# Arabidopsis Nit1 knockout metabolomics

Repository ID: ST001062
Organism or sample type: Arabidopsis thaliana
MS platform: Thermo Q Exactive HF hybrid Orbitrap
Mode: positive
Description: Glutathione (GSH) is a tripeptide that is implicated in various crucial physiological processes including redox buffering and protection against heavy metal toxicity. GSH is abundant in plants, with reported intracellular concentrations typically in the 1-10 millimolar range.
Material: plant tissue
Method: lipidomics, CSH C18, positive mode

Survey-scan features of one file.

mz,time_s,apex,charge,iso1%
409.3833,447,2.6e6,1,36
162.1491,447,2.6e6,-,-
341.3206,447,2.1e6,1,17
162.1534,447,1.8e6,-,-
674.6092,447,1.5e6,1,54
217.1954,447,1.4e6,-,-
341.3059,447,1.4e6,-,-
189.1640,447,1.4e6,-,-
149.1327,447,1.4e6,-,-
259.2423,447,1.3e6,-,-
162.3999,447,1.3e6,-,-
313.2743,447,1.2e6,-,-
657.5827,447,1.1e6,1,60
463.4304,447,1.1e6,1,24
205.1954,447,1.0e6,-,-
273.2582,447,1.0e6,-,-
191.1796,447,9.9e5,-,-
353.3208,447,9.5e5,-,-
477.4465,447,9.4e5,-,-
593.2767,447,8.8e5,-,-
162.4041,447,8.6e5,-,-
163.1483,447,8.3e5,-,-
653.5638,447,1.6e6,-,-
327.3050,447,1.1e6,-,-
285.2581,447,6.8e5,-,-
177.1640,447,6.6e5,-,-
245.2267,447,6.3e5,-,-
381.3521,447,6.2e5,-,-
304.2155,447,6.1e5,-,-
424.7940,447,6.1e5,-,-
137.1327,447,5.9e5,-,-
203.1798,448,1.0e6,-,-
404.7784,448,7.7e5,-,-
231.2111,448,7.1e5,-,-
339.3051,448,5.0e5,-,-
543.4932,448,6.4e5,-,-
407.3677,448,5.5e5,-,-
747.6815,449,4.8e6,-,-
721.5967,449,3.8e6,1,45
749.6897,449,1.0e6,-,-
1000.7596,449,6.5e5,-,-
642.6043,449,5.6e5,-,-
716.6413,449,2.5e6,1,47
816.7241,449,2.0e6,1,61
789.6146,449,1.4e6,1,57
1026.7756,449,7.5e5,1,80
763.6766,449,1.1e6,1,61
798.7139,449,8.9e5,1,76
870.6967,450,1.9e6,1,58
810.6778,450,7.5e5,1,60
830.6672,451,7.4e5,1,72
692.6567,452,1.6e6,1,40
647.4603,452,8.4e5,1,41
714.6386,452,7.4e5,1,53
646.5935,453,1.7e6,1,55
699.6455,453,1.2e6,1,50
734.6816,453,7.8e5,1,62
680.5990,453,2.5e6,1,56
739.6379,453,1.3e6,1,59
689.6263,454,1.7e6,-,-
214.1021,454,1.3e6,-,-
634.5929,454,7.8e5,1,32
150.0269,455,2.9e6,1,2
747.6818,455,4.5e6,1,56
688.6230,455,3.8e6,-,-
805.6847,455,2.8e6,1,62
780.6306,455,1.6e6,1,62
765.6922,455,1.5e6,1,56
878.7069,455,1.2e6,1,60
856.7265,455,9.6e5,1,44
744.5940,455,8.1e5,1,60
436.3427,455,7.7e5,-,-
191.0707,455,7.5e5,-,-
738.6243,455,6.9e5,-,-
599.5562,455,6.6e5,-,-
785.5868,455,5.4e5,1,57
684.6514,455,1.3e6,1,50
706.6351,455,7.2e5,1,57
828.7618,455,6.3e5,1,62
627.5514,455,5.7e5,1,62
160.0230,456,6.3e5,-,-
226.9517,457,5.3e5,-,-
214.0804,457,1.4e6,-,-
413.2669,458,1.6e6,-,-
847.6440,458,2.9e6,1,54
844.6055,458,1.0e6,1,51
682.6140,458,9.5e5,1,63
209.0812,458,7.7e5,-,-
842.6882,459,4.4e6,1,62
854.6627,459,1.5e6,1,48
826.5971,459,1.2e6,1,66
670.6148,459,8.4e5,1,56
380.2800,459,6.2e5,-,-
808.5509,459,5.6e5,1,79
666.6050,459,5.4e5,-,-
236.1679,460,2.4e6,-,-
413.8019,460,1.9e6,2,55
425.3784,460,1.4e6,1,20
716.6413,460,1.0e6,1,41
737.6219,460,1.0e6,-,-
1000.7589,460,1.0e6,1,44
383.3678,460,9.7e5,1,31
790.5978,460,9.3e5,1,41
686.6685,460,8.6e5,1,15
407.3678,460,8.5e5,-,-
653.5879,460,8.2e5,1,42
425.8021,460,7.9e5,2,47
397.3836,460,7.0e5,1,16
635.5771,460,6.8e5,1,29
899.6059,460,6.7e5,1,52
549.4886,460,6.1e5,1,35
861.0704,460,5.7e5,2,117
859.6434,460,5.5e5,-,-
908.7309,460,5.0e5,1,42
151.0756,460,4.8e6,-,-
795.6772,460,7.5e5,-,-
850.6314,461,3.2e6,1,58
772.2743,461,2.7e6,1,68
192.1632,461,2.2e6,2,18
766.6520,461,1.8e6,1,58
192.1688,461,1.5e6,2,18
192.4139,461,1.3e6,-,-
750.6306,461,1.1e6,-,-
192.4195,461,8.6e5,-,-
392.7786,461,8.3e5,2,35
1131.2963,461,6.9e5,1,72
191.1069,461,6.6e5,-,-
1130.2981,461,6.0e5,-,-
163.1331,462,1.9e6,-,-
669.5617,462,5.5e5,-,-
601.4988,462,5.9e5,-,-
214.1020,462,1.1e6,-,-
908.7176,463,3.5e6,1,52
816.7238,463,2.0e6,1,64
789.5941,463,1.5e6,-,-
751.7120,463,8.0e5,-,-
769.4888,463,7.7e5,1,33
752.7155,463,6.3e5,-,-
177.1641,463,6.0e5,-,-
273.2582,463,5.7e5,-,-
886.7359,463,4.2e6,1,50
892.2448,463,3.1e6,-,-
893.2457,463,3.0e6,1,83
685.6657,463,1.7e6,-,-
896.6738,463,1.1e6,1,50
162.1535,463,1.0e6,-,-
522.5616,463,9.4e5,1,44
162.3999,463,7.1e5,-,-
663.6077,463,6.5e5,1,57
676.6417,463,6.1e5,1,43
772.6142,463,5.9e5,-,-
463.4305,463,5.8e5,-,-
531.4932,463,5.2e5,1,49
724.6850,463,5.1e5,1,62
821.6784,463,5.0e5,1,77
162.1491,464,1.4e6,-,-
448.8412,464,1.4e6,2,75
217.0889,464,1.3e6,-,-
653.5642,465,3.4e6,1,52
669.5377,465,7.1e5,-,-
628.5891,465,6.1e5,-,-
633.5443,465,9.9e5,1,44
279.1529,465,7.1e5,-,-
593.5512,465,5.5e5,1,52
214.0743,465,5.4e5,-,-
214.1017,466,1.3e6,-,-
800.7295,467,2.3e6,1,63
805.6848,467,1.5e6,1,62
782.7187,467,6.9e5,1,50
784.5504,468,5.2e6,1,51
646.5936,468,1.7e6,1,52
392.7787,468,1.3e6,2,46
209.0812,468,9.6e5,-,-
722.6463,468,9.2e5,1,37
1164.8410,468,8.1e5,1,67
821.6284,468,6.7e5,-,-
789.6175,468,1.1e6,1,66
785.6651,468,7.7e5,1,51
835.6441,468,2.4e6,1,62
830.6889,469,2.2e6,1,53
413.2670,469,1.7e6,-,-
618.6196,469,8.7e5,1,44
395.3679,470,1.0e6,1,33
775.6799,470,8.7e5,1,46
694.6725,470,6.2e5,1,57
787.6012,471,7.3e5,1,54
397.3835,471,3.5e6,1,29
690.6388,471,1.9e6,1,44
884.7872,471,5.3e5,1,74
575.5043,471,5.1e5,1,29
813.6230,472,3.7e6,-,-
782.6460,472,2.7e6,1,55
632.5986,472,9.2e5,1,39
1033.8443,472,8.1e5,1,29
815.6281,472,7.4e5,-,-
1002.7749,472,6.5e5,1,70
855.6676,472,5.9e5,-,-
214.0804,472,1.4e6,-,-
814.6261,473,2.3e6,-,-
586.5929,473,1.7e6,1,48
715.6402,473,1.7e6,1,62
680.6567,473,1.5e6,1,48
747.6087,473,1.5e6,1,62
409.3835,473,1.3e6,1,28
551.5557,473,1.3e6,1,39
595.4732,473,1.2e6,1,45
854.6651,473,1.2e6,-,-
597.4891,473,1.1e6,1,44
685.6657,473,9.0e5,1,66
765.6183,473,6.8e5,-,-
702.6384,473,5.3e5,-,-
1070.3328,473,5.0e5,1,85
710.6666,474,1.7e6,1,48
1032.8415,474,9.3e5,-,-
212.2379,474,8.7e5,1,11
896.6743,474,8.3e5,1,62
350.2547,474,8.1e5,-,-
129.1024,474,5.0e5,-,-
423.2897,474,1.2e6,1,29
285.0100,475,7.0e5,-,-
1037.7932,475,5.4e5,-,-
226.8110,475,4.9e6,-,-
227.0606,475,4.5e6,2,26
957.2729,475,4.2e6,1,90
907.1547,475,3.1e6,1,90
784.6615,475,2.6e6,1,64
892.2405,475,1.7e6,1,86
891.2404,475,1.6e6,-,-
977.3400,475,1.6e6,1,79
976.3371,475,1.6e6,-,-
962.3235,475,6.9e5,1,54
874.7584,475,6.9e5,-,-
933.2726,476,3.7e6,1,77
907.3452,476,3.6e6,1,92
226.5683,476,3.5e6,-,-
226.8183,476,3.2e6,2,45
227.0678,476,2.8e6,2,26
227.3105,476,2.5e6,2,16
789.6182,476,1.5e6,1,74
225.0431,476,9.9e5,-,-
900.7808,476,8.6e5,-,-
915.8305,476,8.5e5,-,-
907.1247,476,8.3e5,1,83
962.2677,476,7.5e5,-,-
732.6481,476,6.7e5,-,-
906.7485,476,5.4e5,-,-
961.2687,477,9.7e5,-,-
937.2722,477,7.3e5,-,-
414.2701,477,5.5e5,-,-
833.7535,477,5.3e5,-,-
940.5184,477,5.2e5,-,-
749.6243,478,1.3e6,-,-
805.6840,478,1.2e6,-,-
650.6245,478,1.1e6,1,66
815.7451,478,9.7e5,-,-
748.6830,478,8.9e5,-,-
874.7494,478,8.5e5,-,-
816.7475,478,8.2e5,-,-
747.6825,478,8.1e5,-,-
868.7918,478,7.0e5,1,68
421.3836,478,6.6e5,-,-
734.6465,478,5.7e5,-,-
141.0006,478,4.2e6,-,-
214.1017,479,1.2e6,-,-
739.6020,479,5.3e5,1,61
226.9516,479,5.3e5,-,-
324.2174,480,2.2e6,1,24
413.2667,480,1.6e6,-,-
636.5725,480,1.2e6,1,49
436.3426,480,6.5e5,-,-
878.5212,480,6.4e5,2,149
842.6647,480,6.1e5,1,58
922.7331,480,2.6e6,1,65
685.6653,480,5.1e5,1,55
901.7548,481,1.5e6,-,-
281.1654,481,1.0e6,-,-
623.6823,481,9.5e5,1,39
766.6952,481,5.7e5,1,28
626.5515,481,5.2e5,1,40
141.0006,482,4.0e6,-,-
784.6613,483,2.9e6,1,49
900.7512,483,2.4e6,-,-
862.6932,483,9.0e5,1,78
765.6909,483,7.1e5,-,-
423.2899,483,5.4e5,1,32
618.6192,483,1.0e6,1,44
423.3627,483,5.5e5,-,-
160.6479,484,1.4e6,-,-
151.8888,484,9.4e5,-,-
160.8988,484,6.5e5,-,-
670.6357,484,3.2e6,1,50
819.6274,484,2.1e6,1,62
160.6523,484,9.3e5,-,-
669.6155,484,7.7e5,-,-
197.0810,484,5.6e5,-,-
151.8927,484,5.6e5,-,-
383.3677,485,3.3e6,1,33
663.5333,485,2.5e6,1,42
823.6433,485,1.6e6,1,60
209.0811,485,1.1e6,-,-
191.0706,485,1.0e6,-,-
702.6400,485,7.2e5,1,61
685.6163,485,5.8e5,1,53
808.5492,485,5.5e5,-,-
161.8867,485,5.5e5,-,-
830.6892,485,1.6e6,1,56
423.3991,485,1.3e6,1,34
715.5468,485,1.1e6,1,40
844.7036,485,1.0e6,1,60
760.6615,485,9.2e5,1,49
728.6328,485,7.1e5,1,49
705.5185,485,6.7e5,1,58
395.3677,485,5.7e5,-,-
765.6183,487,9.2e5,1,39
835.6431,487,6.1e5,1,70
790.7085,487,5.6e5,1,62
730.6506,487,1.9e6,1,53
749.6246,487,1.6e6,1,63
214.1014,487,1.1e6,-,-
216.0949,487,1.1e6,-,-
160.0230,487,6.0e5,-,-
849.6591,487,5.1e5,1,81
880.6289,488,6.0e5,1,61
150.0269,489,2.7e6,-,-
214.0778,489,1.5e6,-,-
708.6305,489,1.4e6,1,54
413.2668,490,1.8e6,1,24
279.1525,491,6.5e5,-,-
226.9516,491,6.1e5,-,-
214.0804,491,1.3e6,-,-
710.6461,492,1.1e6,1,65
171.1493,492,5.6e5,-,-
966.2643,492,2.3e6,1,90
367.2274,492,5.9e5,-,-
214.0742,493,5.2e5,-,-
676.6044,494,7.3e5,-,-
970.2618,494,6.8e5,1,39
846.2938,494,2.5e6,1,75
784.5503,494,1.0e6,1,47
597.4887,495,3.4e6,1,46
646.6143,495,1.1e6,1,56
599.5031,495,9.1e5,-,-
595.4719,495,8.1e5,1,36
479.3933,495,5.3e5,-,-
401.2902,496,1.9e6,1,29
214.1021,497,1.2e6,-,-
268.2188,497,9.0e5,2,41
768.7240,497,6.5e5,1,75
214.1056,497,5.6e5,-,-
858.7235,498,2.7e6,1,71
425.3781,498,2.5e6,1,32
663.6082,498,1.6e6,1,49
882.7329,498,1.3e6,1,78
812.5805,498,1.1e6,1,56
295.2271,498,7.2e5,-,-
134.3586,498,7.0e5,-,-
407.3677,499,2.8e6,1,42
553.4411,499,2.5e6,1,44
749.6230,499,1.5e6,1,60
673.5934,499,1.1e6,1,54
367.3366,499,9.9e5,1,30
745.7067,499,9.6e5,-,-
260.2457,499,8.3e5,-,-
703.6029,499,8.0e5,-,-
450.4182,499,6.4e5,-,-
717.3241,499,6.1e5,-,-
444.3760,499,5.7e5,-,-
191.1796,499,4.6e6,-,-
177.1640,499,3.8e6,-,-
203.1797,499,3.8e6,1,11
273.2580,499,3.4e6,1,25
395.3678,499,3.3e6,1,36
231.2110,499,2.9e6,-,-
743.6821,499,2.5e6,-,-
391.3363,499,2.4e6,1,41
325.2894,499,1.9e6,1,29
135.1170,499,1.9e6,-,-
328.3083,499,1.9e6,-,-
863.6736,499,1.7e6,-,-
457.3834,499,1.4e6,-,-
147.1170,499,1.2e6,-,-
422.3869,499,9.8e5,-,-
229.1954,499,8.2e5,-,-
149.1327,499,5.0e6,-,-
163.1483,499,2.9e6,-,-
161.1326,499,1.4e6,-,-
712.6417,499,1.3e6,1,62
159.1170,499,1.3e6,-,-
543.4936,499,9.7e5,-,-
531.4932,500,3.8e6,1,56
545.5087,500,3.0e6,1,56
410.3868,500,1.9e6,-,-
175.1483,500,1.3e6,-,-
712.4248,500,1.2e6,-,-
557.5084,500,1.2e6,-,-
517.4772,500,1.1e6,-,-
741.7448,500,1.0e6,-,-
200.0740,500,8.2e5,-,-
458.3870,500,8.2e5,-,-
462.4182,500,7.9e5,-,-
